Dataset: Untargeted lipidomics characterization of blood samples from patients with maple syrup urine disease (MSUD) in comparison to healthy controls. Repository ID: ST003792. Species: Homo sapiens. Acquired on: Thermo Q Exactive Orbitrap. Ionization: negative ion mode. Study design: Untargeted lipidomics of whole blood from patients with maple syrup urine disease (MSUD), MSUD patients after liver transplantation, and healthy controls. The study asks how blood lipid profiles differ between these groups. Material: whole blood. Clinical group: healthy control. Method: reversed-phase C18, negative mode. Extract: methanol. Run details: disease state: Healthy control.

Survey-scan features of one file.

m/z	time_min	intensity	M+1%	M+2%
533.2713	1.30	5.9e3	-	-
164.8945	1.30	5.4e3	-	-
445.2960	1.31	1.0e4	-	-
186.1573	1.31	1.0e4	-	-
239.9127	1.31	8.1e3	-	-
595.3189	1.31	6.5e3	-	-
195.9051	1.32	1.2e4	-	-
191.0930	1.32	7.1e3	-	-
489.2135	1.33	3.3e4	-	-
431.3167	1.33	3.1e4	32	-
343.0373	1.33	1.1e4	-	-
403.2492	1.33	9.3e3	-	-
432.1931	1.33	9.2e3	-	-
165.0548	1.33	6.5e3	-	-
341.1511	1.34	1.2e4	-	-
285.0263	1.34	7.7e3	-	-
166.0612	1.34	5.8e3	-	-
532.2684	1.35	2.6e4	-	-
608.3013	1.35	1.7e4	-	-
267.1968	1.35	1.1e4	-	-
152.0342	1.35	6.0e3	-	-
429.1918	1.36	1.4e4	-	-
517.2765	1.36	8.8e3	-	-
143.9903	1.37	1.4e4	-	-
243.1965	1.37	1.4e4	-	-
490.2166	1.37	1.0e4	-	-
427.2703	1.37	7.7e3	-	-
160.9729	1.37	6.8e3	-	-
186.1209	1.37	5.9e3	-	-
425.2548	1.37	1.6e4	-	-
281.2411	1.37	1.3e4	-	-
339.2542	1.38	4.9e4	25	-
521.2757	1.38	1.6e4	-	-
651.5208	1.38	6.4e3	-	-
231.1430	1.39	6.8e3	-	-
255.2438	1.39	5.8e3	-	-
253.1809	1.39	5.3e3	-	-
498.2841	1.40	1.4e4	-	-
490.2577	1.40	1.2e4	-	-
392.9771	1.40	9.6e3	-	-
409.2232	1.40	9.2e3	-	-
195.1020	1.40	6.9e3	-	-
461.2912	1.40	6.2e3	-	-
376.9879	1.40	6.1e3	-	-
255.1239	1.40	5.9e3	-	-
442.9935	1.40	1.1e4	-	-
179.0705	1.40	7.2e3	-	-
219.0070	1.40	6.6e3	-	-
201.0345	1.40	6.4e3	-	-
534.9846	1.41	3.0e4	-	-
309.1534	1.41	2.3e4	-	-
506.9895	1.41	2.0e4	-	-
207.0505	1.41	6.9e3	-	-
250.1560	1.41	6.5e3	-	-
177.1024	1.41	6.4e3	-	-
216.9971	1.41	5.4e3	-	-
297.1248	1.42	3.4e4	19	-
495.2928	1.42	8.7e3	-	-
308.1619	1.42	8.5e3	-	-
520.3045	1.42	8.1e3	-	-
240.9683	1.42	7.2e3	-	-
270.1462	1.42	6.3e3	-	-
339.3269	1.42	5.8e3	-	-
171.0140	1.42	5.6e3	-	-
148.0756	1.42	5.2e3	-	-
560.2995	1.42	1.2e4	-	-
277.1445	1.42	8.5e3	-	-
255.2469	1.43	1.1e4	-	-
351.1638	1.43	1.0e4	-	-
593.1227	1.43	7.3e3	-	-
216.8535	1.43	5.9e3	-	-
239.1651	1.43	1.5e4	-	-
335.2232	1.43	7.3e3	-	-
167.1432	1.43	6.0e3	-	-
236.9770	1.44	3.7e4	-	-
307.1588	1.44	2.8e4	-	-
223.1700	1.44	9.1e3	-	-
618.3414	1.44	8.6e3	-	-
431.3169	1.45	2.4e4	37	-
540.2735	1.45	1.5e4	-	-
224.0855	1.45	9.1e3	-	-
136.0755	1.45	7.8e3	-	-
221.9577	1.45	6.0e3	-	-
157.9932	1.46	5.8e3	-	-
195.0769	1.46	5.7e3	-	-
516.2734	1.47	5.4e4	25	-
429.3011	1.47	4.7e4	29	-
476.2786	1.47	1.9e4	-	-
505.1765	1.47	1.4e4	-	-
134.8637	1.47	7.1e3	-	-
240.9684	1.47	6.8e3	-	-
141.0545	1.47	5.9e3	-	-
376.2261	1.48	2.1e5	22	-
448.1746	1.48	9.7e4	-	-
431.1842	1.48	9.7e4	-	-
385.1788	1.48	3.5e4	-	-
355.1683	1.48	3.3e4	-	-
317.9768	1.48	1.5e4	-	-
303.1450	1.48	5.7e3	-	-
329.2337	1.48	5.7e3	-	-
421.1557	1.49	1.2e5	20	28
363.2545	1.49	2.4e4	-	-
485.1043	1.49	1.5e4	-	-
225.1146	1.49	8.4e3	-	-
182.0927	1.49	8.2e3	-	-
247.1193	1.49	5.8e3	-	-
525.6655	1.50	2.4e4	-	-
518.2896	1.50	1.7e4	-	-
267.1086	1.50	8.7e3	-	-
161.9126	1.50	7.7e3	-	-
229.1808	1.50	7.5e3	-	-
293.2125	1.51	2.1e5	21	-
317.2123	1.51	6.5e4	20	-
329.0306	1.51	1.1e4	-	-
315.1454	1.51	7.3e3	-	-
596.3575	1.51	2.5e4	39	-
469.2807	1.51	1.4e4	-	-
307.2283	1.51	9.0e3	-	-
432.1931	1.52	7.7e4	26	-
576.3328	1.52	2.9e4	27	-
360.1931	1.52	1.0e4	-	-
367.3584	1.52	7.1e3	-	-
162.9301	1.52	6.7e3	-	-
281.2125	1.52	6.6e3	-	-
219.0070	1.52	6.4e3	-	-
513.6654	1.53	4.5e4	50	-
337.1333	1.53	2.2e4	-	-
379.1563	1.53	1.5e4	-	-
180.9226	1.53	1.5e4	-	-
271.9407	1.53	9.9e3	-	-
325.2386	1.53	9.4e3	-	-
179.7478	1.53	7.2e3	-	-
445.2810	1.53	5.6e3	-	-
494.2893	1.53	1.0e5	31	-
513.1223	1.53	2.1e4	-	-
292.0254	1.53	9.2e3	-	-
341.1092	1.53	8.8e3	-	-
152.0342	1.53	8.2e3	-	-
219.0507	1.53	7.9e3	-	-
207.1022	1.53	7.3e3	-	-
221.1544	1.53	6.9e3	-	-
459.2030	1.54	1.1e5	28	-
225.1856	1.54	3.7e4	-	-
343.2281	1.54	1.9e4	-	-
271.1190	1.54	9.8e3	-	-
438.2944	1.54	7.9e3	-	-
482.3573	1.54	7.8e3	-	-
271.1918	1.54	7.3e3	-	-
620.3574	1.54	7.2e3	-	-
153.0546	1.54	6.6e3	-	-
223.1700	1.55	1.0e5	14	-
449.1743	1.55	4.4e4	-	-
542.2889	1.55	1.5e4	-	-
557.1298	1.55	1.1e4	-	-
594.3417	1.55	1.1e4	-	-
321.2438	1.55	9.5e3	-	-
137.0234	1.55	8.8e3	-	-
182.9205	1.55	8.5e3	-	-
270.0032	1.55	7.1e3	-	-
371.0661	1.55	6.0e3	-	-
544.3065	1.55	3.9e4	26	-
407.2805	1.55	1.6e4	-	-
255.2463	1.55	1.3e4	-	-
284.2234	1.55	1.2e4	-	-
293.1764	1.55	8.7e3	-	-
375.2917	1.55	8.1e3	-	-
514.1246	1.55	7.9e3	-	-
246.9812	1.56	8.0e3	-	-
201.0173	1.56	7.1e3	-	-
211.1699	1.57	3.4e4	-	-
313.1561	1.57	3.1e4	-	-
450.1773	1.57	1.5e4	-	-
451.1708	1.57	1.4e4	-	-
281.2409	1.57	1.4e4	-	-
202.1079	1.57	8.9e3	-	-
432.8679	1.57	8.8e3	-	-
447.1344	1.57	7.1e3	-	-
351.2178	1.57	7.0e3	-	-
179.0705	1.57	6.9e3	-	-
229.1808	1.57	6.6e3	-	-
364.2264	1.57	3.3e4	27	-
659.1427	1.57	2.9e4	45	-
430.8710	1.57	1.9e4	-	-
567.3420	1.57	1.6e4	-	-
316.9791	1.57	1.4e4	-	-
538.2790	1.57	1.2e4	-	-
318.9049	1.57	1.0e4	-	-
371.2441	1.57	9.8e3	-	-
148.0505	1.57	8.4e3	-	-
177.9674	1.57	8.0e3	-	-
482.2545	1.58	7.5e3	-	-
172.0970	1.58	7.4e3	-	-
225.1491	1.59	1.6e4	-	-
563.0158	1.59	9.8e3	-	-
317.1607	1.59	6.9e3	-	-
319.2280	1.60	2.1e5	21	-
1425.7187	1.60	1.7e4	-	-
518.2892	1.60	1.3e4	-	-
365.0319	1.60	1.2e4	-	-
258.1792	1.60	9.1e3	-	-
267.1087	1.60	8.2e3	-	-
195.1020	1.60	7.7e3	-	-
327.2178	1.60	7.6e3	-	-
174.0551	1.60	7.0e3	-	-
1447.3970	1.61	2.4e4	-	-
1447.2316	1.61	2.4e4	112	-
1222.1889	1.61	2.1e4	-	-
1447.0647	1.61	2.0e4	-	-
1240.7703	1.61	1.6e4	-	-
134.8637	1.61	9.6e3	-	-
253.1446	1.61	8.4e3	-	-
277.1844	1.62	7.0e4	17	-
1240.4827	1.62	1.8e4	-	-
1085.5459	1.62	1.2e4	-	-
287.2230	1.62	1.1e4	-	-
1425.5538	1.62	9.6e3	-	-
425.2548	1.62	8.4e3	-	-
255.1239	1.62	7.2e3	-	-
271.1553	1.62	6.2e3	-	-
257.2123	1.63	3.2e4	-	-
1240.6262	1.63	2.3e4	-	-
582.3782	1.63	1.3e4	-	-
305.0691	1.63	1.0e4	-	-
463.0116	1.63	7.7e3	-	-
255.1603	1.63	7.0e3	-	-
321.1744	1.64	5.7e4	-	-
323.1687	1.64	4.2e4	22	-
492.2735	1.64	2.6e4	-	-
281.1735	1.64	1.6e4	-	-
318.0460	1.64	1.4e4	-	-
526.6733	1.64	1.3e4	-	-
255.2218	1.64	1.2e4	-	-
285.2437	1.64	1.0e4	-	-
163.0755	1.64	9.9e3	-	-
165.0547	1.64	5.6e3	-	-
623.1647	1.65	1.7e5	37	55
627.1608	1.65	7.4e4	38	-
538.2792	1.65	1.8e4	-	-
1240.3373	1.65	1.8e4	63	-
378.0673	1.65	1.3e4	-	-
351.2544	1.65	1.1e4	-	-
331.1765	1.65	7.8e3	-	-
139.0752	1.65	7.7e3	-	-
160.0605	1.65	7.7e3	-	-
256.1999	1.65	7.4e3	-	-
377.2701	1.65	7.4e3	-	-
309.1744	1.65	2.7e5	15	-
516.2734	1.65	7.8e4	29	-
480.3101	1.65	2.4e4	-	-
540.2945	1.65	2.1e4	-	-
1238.3340	1.65	1.9e4	-	-
299.0062	1.65	1.4e4	-	-
223.1449	1.65	8.4e3	-	-
427.2702	1.65	8.3e3	-	-
226.1212	1.65	7.9e3	-	-
287.9944	1.65	7.6e3	-	-
139.0500	1.65	6.8e3	-	-
593.1230	1.65	6.4e3	-	-
570.3225	1.66	9.6e3	-	-
228.1239	1.66	9.1e3	-	-
545.3081	1.66	8.7e3	-	-
297.2800	1.66	8.3e3	-	-
328.2365	1.67	1.7e4	-	-
529.7298	1.67	1.6e4	-	-
215.1648	1.67	1.5e4	-	-
432.8678	1.67	1.1e4	-	-
251.2016	1.67	1.0e4	-	-
490.8921	1.67	9.8e3	-	-
355.2493	1.67	7.9e3	-	-
219.0070	1.67	7.7e3	-	-
279.1636	1.68	7.8e4	16	-
501.6656	1.68	4.9e4	44	-
479.2836	1.68	4.2e4	-	-
281.2410	1.68	1.7e4	-	-
426.8768	1.68	1.5e4	-	-
913.4253	1.68	1.4e4	-	-
1350.3920	1.68	1.1e4	-	-
316.9076	1.68	9.9e3	-	-
299.0441	1.68	9.7e3	-	-
377.2310	1.68	9.3e3	-	-
283.1190	1.68	9.2e3	-	-
143.0199	1.68	8.7e3	-	-
157.9931	1.68	6.8e3	-	-
313.0787	1.68	1.2e5	-	-
317.2121	1.68	3.8e4	-	-
428.8737	1.68	2.5e4	-	-
314.0780	1.68	2.2e4	-	-
315.0751	1.68	1.7e4	-	-
255.2468	1.68	1.2e4	-	-
318.9049	1.68	9.6e3	-	-
283.2479	1.68	7.7e3	-	-
389.2702	1.68	7.3e3	-	-
492.2197	1.69	6.0e4	47	-
367.2130	1.69	2.9e4	-	-
485.2114	1.69	2.5e4	47	-
488.8952	1.69	1.2e4	-	-
179.6201	1.69	9.0e3	-	-
461.2912	1.69	8.6e3	-	-
478.2941	1.70	1.1e5	26	-
568.2684	1.70	1.1e5	39	-
218.0060	1.70	3.7e4	-	-
345.2437	1.70	3.0e4	-	-
225.1146	1.70	8.7e3	-	-
365.2698	1.70	7.6e4	19	-
470.2069	1.70	2.1e4	-	-
505.3537	1.70	1.7e4	-	-
453.1805	1.70	1.4e4	-	-
985.4463	1.70	1.3e4	-	-
162.9300	1.70	1.0e4	-	-
348.0434	1.70	9.8e3	-	-
498.2198	1.70	9.3e3	-	-
393.1721	1.71	6.8e4	18	-
321.2435	1.71	5.2e4	23	-
162.0618	1.71	3.5e4	-	-
396.1460	1.71	2.9e4	-	-
477.2143	1.71	1.7e4	-	-
409.1457	1.71	1.6e4	-	-
566.2499	1.71	1.2e4	-	-
401.3023	1.71	1.0e4	-	-
201.1490	1.71	9.5e3	-	-
245.1394	1.71	9.3e3	-	-
221.1543	1.71	8.7e3	-	-
353.2005	1.72	1.9e5	20	-
1307.3982	1.72	1.7e4	49	-
343.2282	1.72	1.6e4	-	-
673.2275	1.72	1.4e4	-	-
439.3430	1.72	1.3e4	-	-
221.1213	1.72	1.1e4	-	-
506.2338	1.72	1.1e4	-	-
285.1347	1.72	8.3e3	-	-
282.2441	1.72	7.2e3	-	-
514.6730	1.73	1.6e5	46	-
672.1884	1.73	1.2e5	-	-
570.1723	1.73	6.8e4	46	-
696.1655	1.73	2.3e4	-	-
1011.5352	1.73	2.0e4	-	-
538.2787	1.73	1.9e4	-	-
505.2285	1.73	1.9e4	-	-
161.9345	1.73	1.8e4	-	-
660.1682	1.73	1.7e4	-	-
1287.3935	1.73	1.6e4	78	-
447.3115	1.73	1.1e4	-	-
520.2326	1.73	1.1e4	-	-
239.9126	1.73	1.0e4	-	-
712.1396	1.73	9.2e3	-	-
271.1917	1.73	8.7e3	-	-
165.1023	1.73	8.2e3	-	-
233.1544	1.74	1.6e5	15	-
1229.3318	1.74	1.5e5	83	36
1289.3901	1.74	1.1e5	80	32
615.1703	1.74	1.1e5	37	9
630.1778	1.74	6.6e4	41	-
1247.3425	1.74	5.5e4	81	35
159.9381	1.74	4.6e4	-	-
494.2892	1.74	2.8e4	-	-
654.1549	1.74	2.4e4	-	-
341.2700	1.74	2.2e4	-	-
1227.3356	1.74	2.1e4	90	-
461.3276	1.74	1.6e4	-	-
696.2017	1.74	1.3e4	-	-
650.1396	1.74	1.2e4	-	-
346.0559	1.74	8.6e3	-	-
653.5361	1.74	8.4e3	-	-
397.2266	1.75	1.0e5	26	-
481.3535	1.75	3.8e4	33	-
672.2243	1.75	3.3e4	-	-
435.3115	1.75	2.4e4	-	-
174.9331	1.75	2.0e4	-	-
512.2351	1.75	1.3e4	-	-
171.9460	1.75	1.0e4	-	-
619.2892	1.76	2.2e5	30	9
526.3151	1.76	1.1e5	-	-
463.1661	1.76	1.0e5	-	-
561.2510	1.76	7.7e4	40	-
291.2001	1.76	6.4e4	20	-
430.3175	1.76	5.2e4	-	-
1176.4203	1.76	3.1e4	-	-
465.1621	1.76	2.9e4	-	-
595.2894	1.77	1.4e5	31	-
441.2528	1.77	6.2e4	22	-
673.1917	1.77	5.0e4	-	-
520.2682	1.77	4.5e4	-	-
489.3589	1.77	3.4e4	46	-
249.1859	1.77	3.3e4	-	-
389.2711	1.77	2.5e4	-	-
255.2467	1.77	1.3e4	-	-
396.2520	1.77	9.6e3	-	-
602.1623	1.77	9.1e3	-	-
130.0577	1.77	8.7e3	-	-
219.0506	1.77	8.6e3	-	-
209.1290	1.77	8.6e3	-	-
223.1085	1.77	8.3e3	-	-
329.1607	1.77	7.7e3	-	-
429.3334	1.78	5.1e4	21	-
485.2792	1.78	3.4e4	-	-
457.3540	1.78	2.5e4	-	-
710.1502	1.78	1.9e4	57	-
623.6692	1.78	1.7e4	-	-
480.3329	1.78	1.6e4	-	-
697.1702	1.78	1.5e4	-	-
